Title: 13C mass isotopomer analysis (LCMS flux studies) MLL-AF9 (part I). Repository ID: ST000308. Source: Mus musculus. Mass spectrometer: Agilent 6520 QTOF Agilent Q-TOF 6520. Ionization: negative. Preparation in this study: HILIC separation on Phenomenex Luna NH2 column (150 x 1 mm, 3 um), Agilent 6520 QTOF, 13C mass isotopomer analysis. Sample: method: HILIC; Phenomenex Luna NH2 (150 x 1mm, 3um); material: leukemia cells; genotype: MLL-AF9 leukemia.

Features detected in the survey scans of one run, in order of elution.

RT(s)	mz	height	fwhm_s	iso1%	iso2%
140	404.148	1.7e3	9	-	-
140	594.352	1.3e3	5	-	-
141	224.067	3.9e3	6	-	-
141	680.445	2.9e3	9	-	-
141	513.322	2.8e3	4	-	-
141	1079.685	2.6e3	5	-	-
141	794.951	2.4e3	5	-	-
141	694.954	2.4e3	7	-	-
141	464.313	2.2e3	4	-	-
141	597.356	2.2e3	18	-	-
141	994.942	2.1e3	5	-	-
141	744.955	2.0e3	5	-	-
141	848.574	1.9e3	4	-	-
141	644.959	1.6e3	8	-	-
141	580.961	1.2e3	6	-	-
142	1039.682	5.8e3	5	53	41
142	1037.672	4.2e3	5	-	-
142	241.081	4.1e3	10	-	-
142	586.359	3.4e3	5	-	-
142	356.103	3.3e3	7	-	-
142	824.530	3.2e3	4	-	-
142	1081.695	3.2e3	5	-	-
142	804.539	2.3e3	6	-	-
142	153.992	2.2e3	16	-	-
142	850.557	1.9e3	10	-	-
142	606.233	1.9e3	7	-	-
142	1065.703	1.7e3	5	-	-
142	634.266	1.3e3	7	-	-
142	392.824	1.2e3	8	-	-
143	590.256	4.8e3	8	34	34
143	134.046	4.6e3	8	-	-
143	616.288	4.6e3	8	36	72
143	164.034	3.5e3	7	-	-
143	826.534	2.4e3	16	44	-
143	576.281	2.3e3	6	-	-
144	656.406	4.8e3	9	39	-
144	494.358	4.2e3	5	-	-
144	296.081	2.7e3	7	-	-
144	251.029	2.1e3	13	-	-
144	632.257	1.8e3	7	-	-
